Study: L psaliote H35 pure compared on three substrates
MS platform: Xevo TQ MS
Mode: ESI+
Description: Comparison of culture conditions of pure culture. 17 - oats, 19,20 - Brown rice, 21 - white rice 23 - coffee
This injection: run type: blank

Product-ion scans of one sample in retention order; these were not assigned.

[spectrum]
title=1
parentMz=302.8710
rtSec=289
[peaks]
88.0214|100;
88.0764|5;
89.0229|6;
90.0176|5;
172.8637|8;
173.8651|4;
181.9911|5;
183.9297|27;
185.9305|23;
221.9170|4;
223.8703|5;
226.9705|7;
228.9751|4;
287.1995|12

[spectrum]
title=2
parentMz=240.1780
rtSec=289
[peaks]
100.1116|31;
129.0071|18;
158.9721|18;
159.0299|40;
160.9103|61;
173.1357|19;
183.9307|100;
199.0191|68;
200.0507|30;
201.0347|20;
201.9366|33;
202.0639|30;
223.0997|20;
240.1789|21

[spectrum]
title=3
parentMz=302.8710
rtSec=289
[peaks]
88.0215|100;
171.8759|5;
172.8595|7;
174.8708|4;
183.9310|34;
183.9533|5;
185.9280|14;
201.9456|4;
204.9497|5;
223.0104|3;
223.8672|7;
226.9722|9;
228.9735|3;
263.9489|5

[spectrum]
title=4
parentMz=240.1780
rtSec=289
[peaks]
125.0022|23;
156.9584|35;
157.0811|17;
157.9541|23;
159.0238|29;
159.0706|27;
160.9140|53;
163.9515|20;
178.9070|19;
183.9314|36;
197.9303|19;
201.9378|33;
216.0544|20;
217.0074|100

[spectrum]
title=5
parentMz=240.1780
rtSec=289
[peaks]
117.0182|24;
159.0234|22;
160.9110|69;
163.9453|47;
167.9614|28;
178.0793|19;
183.9291|48;
197.9268|40;
199.0210|59;
199.9238|21;
200.1978|100;
200.9067|24;
223.1283|23;
224.1155|22

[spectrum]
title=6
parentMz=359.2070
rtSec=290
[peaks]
172.9456|28;
215.9099|30;
230.8665|31;
230.8870|58;
254.9340|26;
262.8641|100;
277.0838|58;
278.8362|25;
300.8689|53;
301.8601|26;
303.0581|25;
320.0977|50;
321.1789|30;
324.9090|70

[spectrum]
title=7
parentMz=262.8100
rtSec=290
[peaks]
149.0249|7;
151.9218|11;
159.1126|7;
160.9633|27;
161.9151|18;
178.9727|6;
179.1104|9;
179.1381|8;
179.8981|13;
193.0472|8;
204.9472|100;
205.9148|6;
211.9451|7;
222.9603|42

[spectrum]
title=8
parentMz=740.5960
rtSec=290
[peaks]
135.1149|1;
245.2293|1;
263.2225|2;
263.2413|2;
306.2728|2;
319.2636|1;
599.5037|100;
600.5065|51;
601.5085|13;
602.5093|2

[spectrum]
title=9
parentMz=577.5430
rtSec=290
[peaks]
89.0583|31;
265.2516|54;
275.8510|37;
308.1266|27;
323.0762|30;
360.7707|100;
361.7829|70;
425.9376|28;
432.8496|49;
450.7607|43;
451.1432|67;
475.2126|71;
492.8790|28;
535.4149|54

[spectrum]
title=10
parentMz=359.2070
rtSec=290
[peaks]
187.1020|33;
232.9555|73;
238.9694|40;
242.9572|39;
249.8843|52;
256.9599|74;
259.8370|32;
300.8539|100;
318.0915|39;
319.1886|49;
319.9239|39;
321.0671|31;
340.2491|51;
342.2374|40

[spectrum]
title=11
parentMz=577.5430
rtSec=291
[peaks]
317.1586|43;
339.7229|36;
346.0178|36;
369.8245|47;
400.4339|43;
401.0052|40;
413.8444|49;
432.7147|51;
448.7239|47;
468.8864|79;
475.0498|100;
500.9254|89;
515.1075|59;
559.2966|42

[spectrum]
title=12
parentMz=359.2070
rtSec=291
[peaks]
135.9340|37;
184.1002|56;
205.9744|39;
207.8857|61;
212.9146|45;
219.0149|87;
277.1086|39;
281.0923|43;
286.1118|30;
303.0355|30;
315.8824|100;
319.2753|55;
340.2567|74;
342.1509|60

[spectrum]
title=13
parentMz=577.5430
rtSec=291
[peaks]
125.9701|100;
128.1027|31;
136.1193|37;
148.0526|31;
154.8965|43;
194.0575|36;
265.2501|58;
397.2661|50;
423.8187|27;
450.7612|32;
456.8556|53;
494.1118|38;
522.0253|49;
556.2176|35

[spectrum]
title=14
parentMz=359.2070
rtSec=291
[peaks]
145.0178|100;
160.9153|71;
212.1627|51;
229.8665|52;
244.0902|65;
260.8259|48;
268.0845|49;
274.8843|77;
282.9279|57;
295.9643|74;
300.8468|53;
342.0022|52;
343.0151|51;
344.2983|73

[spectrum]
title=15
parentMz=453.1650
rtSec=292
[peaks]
111.0432|19;
127.0717|8;
149.0196|8;
155.0706|100;
161.1245|6;
173.0747|26;
173.0842|15;
174.0852|6;
217.1086|36;
217.1194|7;
261.1332|28;
413.2666|21;
413.3724|24;
414.3698|8

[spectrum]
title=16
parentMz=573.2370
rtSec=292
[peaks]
175.0607|14;
285.0929|11;
313.9162|10;
355.8127|11;
416.8007|10;
442.3906|10;
450.7057|33;
460.7393|10;
489.8910|12;
527.2071|100;
527.2244|42;
528.2040|36;
531.3572|10;
558.3525|10

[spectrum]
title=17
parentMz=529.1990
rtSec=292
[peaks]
155.0757|14;
199.9523|24;
249.2130|7;
285.0887|17;
285.7431|6;
356.2002|9;
384.7278|6;
400.1346|7;
437.1848|6;
449.1413|7;
483.1816|100;
484.1720|7;
484.1938|19;
487.3999|12

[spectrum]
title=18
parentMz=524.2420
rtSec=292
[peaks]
73.0264|8;
155.0681|39;
245.1019|100;
246.1056|8;
280.9091|11;
289.1270|39;
327.0429|11;
370.0952|9;
423.2847|9;
443.1195|9;
450.2468|12;
466.1530|11;
478.1143|13;
478.1357|8

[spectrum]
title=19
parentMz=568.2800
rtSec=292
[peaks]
111.0457|19;
131.0810|17;
155.0704|27;
245.0987|64;
273.2693|36;
289.1303|100;
290.1359|12;
307.0287|12;
422.7898|24;
454.8553|10;
500.1613|14;
521.0997|17;
524.0293|25;
530.3257|11

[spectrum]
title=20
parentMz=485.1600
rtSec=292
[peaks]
217.0274|22;
241.0601|13;
285.1378|15;
313.9138|21;
317.7811|12;
319.8382|15;
369.9586|14;
397.1063|36;
405.7598|13;
439.1346|13;
439.1605|49;
445.1569|13;
470.2527|25;
485.1632|100

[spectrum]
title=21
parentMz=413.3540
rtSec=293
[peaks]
97.0644|49;
131.0337|39;
185.1318|64;
235.8645|39;
243.8444|32;
265.0693|85;
300.2976|35;
309.0988|67;
310.0888|47;
314.7997|33;
332.8290|47;
334.8466|100;
395.3713|74;
397.3828|95

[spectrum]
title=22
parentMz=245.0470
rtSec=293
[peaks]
71.0813|33;
116.9534|16;
144.9087|23;
144.9169|19;
162.0177|19;
162.1297|18;
162.9479|22;
164.9002|23;
166.9613|30;
188.9045|15;
205.9124|19;
206.0093|26;
206.9185|100;
207.0643|18

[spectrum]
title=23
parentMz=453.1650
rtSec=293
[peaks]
111.0471|18;
155.0696|100;
173.0853|48;
201.0519|20;
217.1060|39;
261.1359|31;
287.7867|21;
331.2563|22;
351.9854|20;
413.2683|64;
413.3773|78;
414.2708|18;
414.3714|13;
415.2017|19

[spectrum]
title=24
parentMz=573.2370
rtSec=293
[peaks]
95.0780|95;
209.9989|36;
356.2283|29;
360.8816|26;
407.7361|100;
410.8709|40;
414.9648|28;
419.7447|55;
420.3603|34;
442.7264|30;
527.2015|32;
527.2286|38;
533.1328|39;
536.0550|33

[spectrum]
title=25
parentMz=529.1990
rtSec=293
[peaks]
146.0616|34;
252.9844|49;
285.0964|34;
285.2551|39;
316.2682|39;
316.6942|32;
327.8070|40;
334.0375|35;
358.6860|31;
358.8172|38;
413.9153|39;
427.3499|80;
483.1893|100;
491.1392|52

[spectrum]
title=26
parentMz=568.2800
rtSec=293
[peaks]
245.0965|31;
289.1291|100;
380.3451|19;
380.6850|27;
391.1906|20;
398.7544|32;
428.4733|15;
467.1600|26;
484.1288|19;
485.0979|30;
500.3042|20;
529.3483|15;
530.3124|19;
565.7515|15

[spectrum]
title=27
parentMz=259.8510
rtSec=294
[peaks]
133.0006|100;
155.0682|12;
156.9182|14;
159.0261|17;
186.1123|15;
200.9066|14;
200.9782|17;
204.9510|78;
215.0830|12;
219.0595|35;
219.1000|11;
219.1629|11;
220.9858|12;
222.9615|14

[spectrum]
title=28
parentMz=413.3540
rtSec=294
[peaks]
193.0505|30;
201.1663|34;
255.2121|35;
260.8316|87;
291.7981|57;
294.3209|28;
305.8333|32;
309.1019|100;
329.0147|28;
333.8239|38;
355.2248|38;
357.8471|34;
369.0377|38;
385.2486|33

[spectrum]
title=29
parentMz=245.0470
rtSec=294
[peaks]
99.9610|29;
131.9152|18;
144.9274|23;
149.1270|21;
155.0681|41;
164.9042|22;
165.9208|28;
186.9110|46;
188.9052|84;
189.1662|40;
204.0302|39;
206.0021|18;
206.1891|81;
206.9160|100

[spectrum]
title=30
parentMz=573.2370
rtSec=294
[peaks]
260.2112|32;
332.0252|39;
346.0333|39;
363.7960|36;
439.0348|48;
461.2158|58;
503.3155|35;
515.4897|73;
526.8760|35;
527.2159|100;
531.2955|35;
558.2737|33;
558.2934|53;
558.3201|54

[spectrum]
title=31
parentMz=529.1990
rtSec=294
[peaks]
312.8610|51;
332.0301|100;
333.7766|93;
376.7851|57;
387.0696|52;
395.1872|47;
402.8141|78;
403.7613|48;
446.2199|75;
446.7593|73;
448.1393|51;
449.0802|57;
458.1782|68;
489.1572|52

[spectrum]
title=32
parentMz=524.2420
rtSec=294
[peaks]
218.0049|32;
245.1023|100;
289.1287|52;
293.9867|29;
328.1527|25;
358.7573|20;
403.9631|43;
444.1653|30;
445.0611|34;
459.7473|24;
467.1603|23;
480.5649|23;
480.8677|32;
485.1958|25

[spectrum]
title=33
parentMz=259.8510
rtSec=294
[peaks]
74.0363|7;
127.0747|10;
133.0013|100;
134.0037|9;
135.0001|29;
155.0672|32;
155.0798|8;
176.9286|25;
176.9651|15;
178.9232|17;
189.0670|7;
204.9514|24;
220.9448|16;
222.9637|15

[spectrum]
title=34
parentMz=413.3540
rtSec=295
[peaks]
97.0644|63;
193.0611|61;
237.0679|40;
303.8819|83;
309.0988|100;
333.8355|90;
334.8218|69;
335.1690|68;
336.8128|40;
353.2453|38;
375.1109|41;
384.7629|83;
396.3761|51;
406.1985|42

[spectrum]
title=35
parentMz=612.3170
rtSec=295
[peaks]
73.0295|77;
177.1701|73;
289.1288|61;
289.1416|68;
369.3206|65;
403.9961|70;
415.1174|77;
426.6792|100;
443.8129|70;
449.0082|81;
497.0385|70;
502.7746|72;
537.1534|91;
563.1615|73

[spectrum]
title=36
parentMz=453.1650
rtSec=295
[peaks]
149.0229|18;
155.0691|23;
173.0814|18;
193.0478|23;
241.2000|29;
255.2191|12;
261.1326|20;
314.3715|16;
321.7931|12;
334.0100|12;
334.1748|24;
413.2636|96;
413.3741|100;
414.3784|12

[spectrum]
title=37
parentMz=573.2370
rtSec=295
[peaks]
133.0793|81;
300.0677|37;
331.1327|61;
434.7315|48;
439.2474|98;
462.8000|36;
471.7705|55;
483.2487|48;
491.3907|36;
492.7368|36;
506.8162|53;
527.2195|37;
528.2188|100;
531.3087|51

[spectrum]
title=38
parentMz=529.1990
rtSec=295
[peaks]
318.2350|16;
324.4010|24;
335.1601|15;
358.7727|14;
377.3684|21;
383.0989|11;
387.1683|22;
400.1779|14;
401.0589|13;
447.1591|14;
449.1462|14;
449.8046|15;
487.3627|17;
529.1920|100

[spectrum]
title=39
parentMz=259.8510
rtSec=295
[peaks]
100.0243|8;
133.0011|100;
134.9972|11;
155.0723|9;
160.9165|8;
178.9191|6;
178.9657|11;
180.9589|7;
200.9003|8;
204.9403|11;
204.9534|35;
219.9469|8;
222.0903|9;
241.0260|7

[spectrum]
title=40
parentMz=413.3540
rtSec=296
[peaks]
121.0684|28;
135.1141|30;
261.8414|26;
265.0739|29;
281.1100|33;
283.2416|23;
288.0366|41;
290.8486|28;
309.0939|33;
309.1103|27;
328.7434|23;
333.1651|30;
334.8330|42;
335.1613|100

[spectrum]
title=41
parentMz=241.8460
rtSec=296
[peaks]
55.9993|35;
76.0513|28;
114.9560|33;
130.1551|30;
159.9415|41;
160.9109|71;
161.9059|28;
181.1375|28;
183.9298|28;
202.0500|100;
225.1637|29;
227.1404|42

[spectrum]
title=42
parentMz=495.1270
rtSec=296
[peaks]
196.9745|4;
217.7886|5;
233.0929|9;
316.2213|6;
323.0887|9;
334.1506|5;
365.3104|5;
366.0881|4;
375.1653|6;
393.2743|5;
409.8558|7;
411.1447|13;
476.0338|6;
495.1286|100

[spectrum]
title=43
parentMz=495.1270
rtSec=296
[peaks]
155.0690|7;
215.0867|6;
242.0816|7;
284.1268|7;
340.0638|9;
362.7682|7;
363.0560|5;
373.7874|5;
375.7741|7;
396.8741|7;
415.0096|7;
415.2158|5;
456.8006|5;
495.1258|100

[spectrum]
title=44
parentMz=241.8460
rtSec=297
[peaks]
125.9642|32;
130.1615|54;
141.9590|42;
147.9489|39;
160.9135|100;
161.9999|28;
176.9527|33;
182.0769|28;
183.0320|39;
185.8924|26;
196.9816|43;
201.0486|34;
224.0468|47;
224.0767|33

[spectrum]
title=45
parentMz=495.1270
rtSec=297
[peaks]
225.0887|15;
235.1567|19;
275.0591|17;
286.9446|17;
351.8918|16;
401.8112|18;
407.7898|23;
411.7542|17;
412.1231|36;
413.1190|25;
414.7528|47;
453.2127|14;
457.0851|18;
495.1234|100

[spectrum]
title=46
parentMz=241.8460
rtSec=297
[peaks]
118.9630|18;
142.9095|24;
144.9193|41;
144.9563|25;
160.9063|100;
160.9204|29;
177.0330|18;
179.8817|25;
181.9836|25;
183.2293|36;
184.0913|36;
186.0386|41;
187.0808|25;
199.9200|39

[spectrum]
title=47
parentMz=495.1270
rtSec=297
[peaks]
184.0731|21;
275.0797|12;
326.7917|15;
365.8441|11;
367.1015|16;
374.6996|14;
410.0078|24;
412.1222|15;
416.8369|12;
416.9214|11;
424.6581|10;
438.1572|33;
469.9204|14;
495.1281|100

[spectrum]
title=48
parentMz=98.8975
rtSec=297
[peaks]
62.4558|100;
64.7487|81;
66.2893|100;
71.4199|77;
76.8079|97;
86.9264|84;
88.3634|77;
92.2030|86

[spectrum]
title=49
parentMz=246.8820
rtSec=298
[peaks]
144.9159|39;
159.0406|30;
160.9701|34;
167.8560|46;
188.9046|84;
190.9148|39;
191.0147|48;
192.9886|29;
201.0455|100;
205.9060|79;
206.0085|79;
206.9194|54;
207.9166|54;
233.1751|35

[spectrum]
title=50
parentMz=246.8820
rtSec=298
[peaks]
128.0740|23;
159.9479|18;
160.9091|26;
161.9144|26;
165.9771|21;
167.8575|22;
188.0581|23;
188.9003|100;
188.9099|59;
206.0053|22;
206.9173|60;
207.9581|18;
207.9798|18;
208.9853|18

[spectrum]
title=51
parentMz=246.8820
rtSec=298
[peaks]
133.9232|21;
138.9647|26;
144.9155|44;
161.9194|12;
166.0315|23;
177.9922|13;
188.9051|100;
192.9759|12;
201.0516|12;
206.0059|14;
206.9145|26;
209.8891|13;
209.9785|21;
210.0064|13

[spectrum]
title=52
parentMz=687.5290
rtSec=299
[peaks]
169.9955|20;
301.1984|26;
317.2101|26;
335.2185|23;
343.0243|25;
359.2964|22;
379.2503|34;
392.3751|33;
398.8593|59;
425.2512|32;
503.8211|40;
547.4757|100;
602.2712|20;
614.0687|26

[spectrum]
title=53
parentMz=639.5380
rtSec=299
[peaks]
193.9426|57;
219.2215|54;
356.2493|53;
366.7085|57;
387.7235|54;
389.9590|60;
401.3132|56;
430.2415|100;
465.2623|55;
472.1077|63;
510.6841|89;
520.4311|56;
541.7684|55;
557.8427|60

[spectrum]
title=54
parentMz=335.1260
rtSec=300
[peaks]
166.8433|37;
172.8599|100;
215.8938|40;
217.8602|56;
223.9124|33;
230.8782|40;
250.8725|91;
252.8261|88;
253.0213|74;
253.0744|35;
253.8390|33;
254.8269|34;
263.2293|38;
283.2581|35

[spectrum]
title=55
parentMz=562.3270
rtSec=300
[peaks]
142.1154|21;
258.8202|60;
335.1608|26;
374.3142|33;
395.8814|21;
424.3697|38;
442.8010|51;
463.6923|22;
465.4943|29;
468.2167|32;
475.1821|31;
488.2733|93;
544.2930|100;
545.2859|26

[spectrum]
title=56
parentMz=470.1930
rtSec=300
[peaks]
155.0655|16;
155.0744|23;
193.0524|23;
281.0983|20;
340.8477|12;
343.9865|9;
345.7238|8;
409.1463|18;
410.1485|11;
425.2354|13;
428.1547|8;
431.2360|14;
453.1745|100;
454.1787|59

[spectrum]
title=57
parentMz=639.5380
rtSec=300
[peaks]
95.0837|79;
104.1055|66;
220.9550|70;
356.2538|60;
395.9615|66;
425.1662|67;
441.0319|66;
452.3684|50;
499.0980|47;
508.1960|55;
514.8240|50;
523.1854|100;
543.7758|56;
555.1230|51

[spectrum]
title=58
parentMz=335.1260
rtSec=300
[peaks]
69.0687|26;
121.1028|29;
172.8607|100;
217.8622|35;
218.0482|32;
219.8659|81;
223.0648|44;
231.0559|50;
252.8501|35;
254.1270|60;
254.8263|34;
255.8344|27;
275.0798|47;
293.9861|30

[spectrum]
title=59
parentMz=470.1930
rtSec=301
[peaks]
149.0242|25;
168.1405|26;
193.0451|36;
224.1813|31;
344.7159|40;
345.7140|62;
387.2086|22;
409.1618|35;
418.6963|17;
431.2462|34;
449.2638|24;
453.1732|100;
453.2086|36;
454.1838|16

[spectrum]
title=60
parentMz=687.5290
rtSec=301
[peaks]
73.0297|12;
173.0806|13;
335.2094|13;
343.2225|30;
379.2426|62;
380.2418|22;
390.2374|12;
409.1487|33;
425.2445|14;
465.7183|33;
495.6926|12;
526.2014|15;
547.4736|100;
647.0695|12

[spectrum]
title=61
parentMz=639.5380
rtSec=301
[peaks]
177.1217|67;
323.0763|54;
337.2864|88;
374.2422|52;
379.1085|70;
401.2258|46;
421.2893|49;
470.2634|55;
485.7424|100;
497.9718|84;
539.9285|50;
544.1920|55;
564.4756|79;
599.4883|50

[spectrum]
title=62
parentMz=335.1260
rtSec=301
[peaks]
91.0528|34;
93.0675|38;
135.0807|41;
166.1140|35;
172.8605|100;
176.9211|34;
217.1615|28;
217.8608|38;
219.8591|41;
244.8527|31;
252.8316|70;
253.0880|36;
256.1535|30;
263.2389|48

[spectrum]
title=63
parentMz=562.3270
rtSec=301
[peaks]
260.9423|47;
280.9893|26;
338.1673|28;
397.0166|43;
441.8042|67;
442.7927|25;
460.7982|37;
477.1552|28;
488.2538|31;
488.2763|80;
544.2981|100;
545.2962|61;
546.3093|41;
559.4163|30

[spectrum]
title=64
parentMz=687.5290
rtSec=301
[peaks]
265.0686|20;
309.0947|35;
333.2589|18;
361.2255|18;
376.8996|35;
379.2362|72;
379.2527|23;
409.1451|100;
447.1031|16;
481.1662|19;
547.4539|20;
547.4777|64;
548.4775|29;
564.4758|16

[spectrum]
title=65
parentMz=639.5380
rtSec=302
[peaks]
199.1177|76;
204.9548|23;
273.0727|30;
359.2657|25;
403.3843|100;
403.9853|35;
439.8605|23;
463.3815|46;
491.3058|37;
510.7234|31;
513.6212|27;
515.7711|52;
518.5873|27;
538.6539|23

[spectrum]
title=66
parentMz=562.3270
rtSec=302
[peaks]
292.1641|22;
373.7521|13;
389.7260|15;
405.8351|10;
408.9145|17;
439.7694|11;
452.1556|18;
485.2103|10;
488.2675|80;
489.2686|13;
490.2888|13;
517.1888|12;
544.3023|100;
545.3030|10

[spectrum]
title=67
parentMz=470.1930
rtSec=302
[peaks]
155.0718|35;
170.9932|25;
266.0819|27;
341.0619|28;
366.2757|22;
378.0843|24;
382.8000|24;
409.1496|27;
431.1410|28;
431.2338|29;
449.2588|25;
453.1762|100;
453.3049|35;
454.1746|40

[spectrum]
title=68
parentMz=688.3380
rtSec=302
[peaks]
155.0722|45;
163.0138|55;
173.0806|34;
265.0733|62;
281.1037|36;
309.0915|43;
335.2088|31;
379.2446|31;
409.1459|79;
471.6923|42;
481.1714|36;
521.7084|32;
547.4755|100;
641.9207|38

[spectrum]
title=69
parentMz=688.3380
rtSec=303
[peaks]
163.0138|27;
173.0799|32;
265.0703|54;
281.1019|50;
309.1035|61;
310.1030|24;
343.2287|32;
379.2404|38;
409.1518|80;
410.1493|25;
425.2476|26;
537.7858|26;
547.4816|100;
548.4594|40

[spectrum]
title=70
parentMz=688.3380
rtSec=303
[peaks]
211.0887|14;
309.0779|11;
309.0957|14;
333.1527|13;
379.2390|26;
409.1416|36;
426.2473|18;
481.1640|18;
547.4730|100;
548.4562|12;
548.4734|24;
549.4766|15;
601.6650|13;
609.5466|11

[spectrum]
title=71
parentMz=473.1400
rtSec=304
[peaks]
149.0218|6;
193.0524|6;
218.8737|4;
281.1024|5;
297.0356|7;
341.0640|22;
342.0622|6;
385.0927|41;
386.0914|7;
429.1214|65;
430.1216|19;
431.1390|4;
431.2416|4;
473.1447|100

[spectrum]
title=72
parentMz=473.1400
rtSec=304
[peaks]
149.0247|8;
193.0509|5;
297.0406|7;
306.8506|4;
307.1074|5;
341.0652|24;
343.0749|4;
363.1685|4;
385.0908|43;
386.0931|4;
429.1176|62;
430.1196|16;
431.1298|5;
473.1446|100

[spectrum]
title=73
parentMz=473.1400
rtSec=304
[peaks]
149.0235|11;
193.0460|8;
307.1124|7;
341.0637|28;
352.1448|7;
363.1993|7;
385.0877|30;
386.0922|7;
429.0343|6;
429.1169|77;
430.1252|10;
431.1241|8;
452.4925|11;
473.1451|100

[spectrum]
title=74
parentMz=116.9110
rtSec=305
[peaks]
77.0364|100

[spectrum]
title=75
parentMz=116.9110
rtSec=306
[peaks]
102.0140|100

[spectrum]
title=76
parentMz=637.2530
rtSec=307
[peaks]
350.0974|100;
355.2455|59;
463.9253|75;
500.6868|63;
521.1694|94;
524.1008|65;
549.2079|89;
564.4520|74

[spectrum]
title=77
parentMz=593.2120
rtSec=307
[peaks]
309.0975|24;
311.1032|11;
451.0671|5;
459.1669|6;
490.2897|6;
496.9154|12;
521.1621|9;
525.2165|8;
539.9105|5;
547.1809|100;
548.1816|15;
548.1992|16

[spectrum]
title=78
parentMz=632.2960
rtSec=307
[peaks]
73.0304|4;
111.0352|7;
111.0443|11;
149.0229|5;
155.0703|8;
193.0488|12;
265.0699|36;
266.0749|13;
281.1041|13;
289.1307|8;
309.0972|100;
310.0988|14;
337.2778|4;
525.1984|5

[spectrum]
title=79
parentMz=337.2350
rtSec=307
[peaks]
83.0889|95;
95.0855|64;
172.8560|60;
173.9066|75;
188.9052|69;
220.8793|77;
221.8524|53;
228.1200|63;
231.0463|53;
255.8197|44;
255.8398|57;
282.1664|100;
299.0643|72;
299.1205|59

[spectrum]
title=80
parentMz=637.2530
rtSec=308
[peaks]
188.1564|41;
196.0864|62;
337.2848|47;
342.0109|42;
355.2577|34;
381.2577|37;
449.5213|30;
486.6704|55;
486.9146|39;
563.4604|68;
567.7440|30;
591.2153|100;
599.5120|51;
611.9984|40

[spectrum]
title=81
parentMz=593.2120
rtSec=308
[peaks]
123.1157|5;
265.0702|7;
309.0928|13;
310.1042|6;
311.1101|18;
311.3640|6;
368.9495|12;
396.9870|6;
508.3466|8;
525.1945|11;
534.9875|7;
547.1774|100;
548.1785|7;
555.1020|5

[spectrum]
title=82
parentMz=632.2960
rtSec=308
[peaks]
73.0322|6;
149.0237|19;
155.0677|17;
193.0510|10;
265.0682|34;
266.0720|12;
281.1070|15;
282.1079|6;
309.0969|100;
310.1010|13;
337.2683|6;
353.1160|8;
525.2030|7;
569.2875|6

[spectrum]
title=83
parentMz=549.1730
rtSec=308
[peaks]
73.0286|6;
261.2223|8;
305.0656|12;
309.0958|23;
415.1381|6;
428.2128|7;
433.7024|7;
464.0668|10;
477.1444|20;
478.1328|6;
480.4717|12;
481.1812|10;
503.1552|100;
504.1545|20

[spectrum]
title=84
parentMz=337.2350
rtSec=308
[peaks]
95.0852|66;
105.0692|53;
170.9932|43;
180.8711|39;
199.8011|54;
225.9470|51;
228.8805|43;
254.9912|43;
258.8894|62;
263.2265|81;
277.8996|56;
279.0638|100;
298.3165|42;
301.0492|41

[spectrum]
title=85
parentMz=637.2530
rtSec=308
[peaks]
133.0867|44;
135.0208|60;
189.1310|72;
339.3016|68;
355.2385|81;
356.2315|47;
381.7976|100;
427.9558|54;
471.8823|66;
473.1840|86;
565.1407|56;
566.9289|54;
581.4618|44;
591.2163|53

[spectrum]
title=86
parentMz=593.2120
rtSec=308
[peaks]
95.0842|15;
104.0370|44;
308.7645|13;
309.0961|15;
322.0817|16;
424.8390|23;
438.8026|24;
459.1584|20;
477.1446|18;
521.1702|22;
525.1973|32;
532.7977|14;
547.1793|100;
548.1887|33

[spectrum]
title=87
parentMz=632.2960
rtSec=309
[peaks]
73.0302|14;
149.0250|6;
155.0704|16;
193.0497|9;
204.0178|9;
265.0688|40;
289.1317|17;
290.1206|9;
309.0970|100;
310.0992|12;
479.1505|6;
525.1910|18;
545.2720|7;
599.4958|8

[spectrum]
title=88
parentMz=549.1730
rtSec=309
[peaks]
196.9835|97;
242.9893|31;
243.8976|21;
265.0673|37;
325.9981|37;
336.0952|29;
373.3685|33;
378.7652|39;
435.7283|26;
446.2141|37;
447.9941|22;
481.1683|34;
483.9953|20;
503.1473|100

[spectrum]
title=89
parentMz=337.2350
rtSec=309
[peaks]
108.0876|54;
115.9626|100;
137.1388|88;
147.8701|40;
184.8685|74;
217.8582|62;
219.8566|68;
255.8423|52;
263.2257|70;
264.9979|54;
279.0121|78;
293.0346|46;
295.1200|65;
297.1317|78

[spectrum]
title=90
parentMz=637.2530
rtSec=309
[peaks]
95.0927|49;
238.1131|52;
337.2783|45;
339.2962|44;
373.2465|73;
381.2595|67;
399.2667|100;
400.0006|61;
479.2427|72;
485.7796|71;
562.8799|68;
563.4604|55;
578.1997|47;
596.4593|44

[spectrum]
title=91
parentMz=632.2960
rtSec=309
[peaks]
193.0507|9;
260.0633|10;
265.0716|30;
281.1004|30;
282.1028|7;
290.1387|9;
309.0994|100;
310.0916|11;
337.2750|16;
453.1690|9;
461.2184|7;
485.8391|13;
541.0504|9;
599.4965|10
